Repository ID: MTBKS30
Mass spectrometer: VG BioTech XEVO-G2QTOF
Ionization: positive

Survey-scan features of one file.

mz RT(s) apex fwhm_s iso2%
163.036 491 3.1e2 2 -
171.146 491 1.2e2 2 -
130.048 491 1.7e2 3 -
130.010 492 2.5e2 1 -
141.983 492 2.1e2 1 -
130.053 492 1.6e2 1 -
94.044 492 1.2e2 1 -
113.015 492 2.8e2 5 -
147.932 492 2.7e2 2 -
188.957 492 1.7e2 5 -
131.533 493 2.3e2 4 -
281.248 493 3.2e2 9 -
325.237 493 1.8e2 3 -
156.991 494 2.0e2 4 -
295.226 494 1.7e2 6 -
130.966 494 1.4e2 3 -
94.045 494 1.8e2 1 -
195.991 494 1.5e2 2 -
258.278 494 1.3e2 3 -
130.006 494 2.0e2 2 -
213.184 494 1.7e2 6 -
269.209 494 1.4e2 3 -
467.247 495 3.5e2 5 -
279.229 495 1.8e2 1 -
281.240 495 1.5e2 1 -
293.213 495 1.4e2 3 -
158.986 495 1.3e2 1 -
130.009 495 2.4e2 2 -
142.993 495 1.4e2 1 -
449.104 495 1.4e2 5 -
91.503 495 2.0e2 8 -
102.034 495 1.6e2 4 -
109.101 495 1.2e2 2 -
101.073 495 1.2e2 4 -
325.244 495 1.2e2 3 -
279.098 495 1.1e2 2 -
131.535 496 1.5e2 2 -
195.994 496 1.5e2 3 -
139.983 496 1.7e2 2 -
467.255 496 1.4e2 3 -
186.980 496 2.9e2 4 -
251.197 497 1.7e2 3 -
211.172 497 1.4e2 3 -
110.020 497 1.8e2 4 -
171.147 497 1.8e2 3 -
223.985 497 1.8e2 4 -
188.960 498 1.7e2 6 -
94.044 498 1.7e2 3 -
149.932 499 1.4e2 4 -
149.132 499 1.2e2 5 -
89.507 499 1.3e2 1 -
130.007 499 1.9e2 3 -
143.958 499 1.5e2 3 -
165.989 499 1.2e2 3 -
112.520 499 2.8e2 3 -
130.051 499 2.0e2 7 -
223.988 499 1.8e2 6 -
190.957 499 1.7e2 5 -
111.118 500 2.3e2 4 -
163.040 500 2.1e2 6 -
169.976 500 2.1e2 3 -
112.517 500 1.9e2 2 -
114.015 500 1.5e2 1 -
293.205 500 1.2e2 2 -
297.244 500 2.7e2 4 -
131.536 500 1.3e2 2 -
293.212 500 1.1e2 2 -
148.061 500 2.1e2 4 -
279.232 500 2.3e2 1 -
109.521 500 1.3e2 2 -
141.981 501 1.4e2 5 -
147.932 501 2.0e2 3 -
335.200 501 1.9e2 2 -
171.150 501 1.5e2 4 -
141.984 501 2.3e2 1 -
224.167 501 1.4e2 3 -
128.951 501 1.4e2 2 -
199.171 501 2.2e2 4 -
156.988 501 2.2e2 6 -
130.011 502 2.4e2 2 -
130.967 502 1.3e2 3 -
101.069 502 1.2e2 4 -
163.037 502 2.7e2 7 -
342.302 502 1.5e2 3 -
140.997 502 1.3e2 2 -
160.097 502 1.1e2 3 -
185.152 502 1.2e2 2 -
186.981 503 3.2e2 4 -
131.533 503 2.4e2 2 -
213.185 503 1.6e2 1 -
449.102 503 1.3e2 4 -
281.246 503 3.7e2 3 -
130.007 503 1.8e2 7 -
110.020 503 3.3e2 2 -
169.978 503 1.3e2 3 -
211.169 503 1.1e2 1 -
158.961 503 3.9e2 7 -
295.229 503 1.8e2 5 -
126.971 503 1.2e2 2 -
367.150 504 2.3e2 3 -
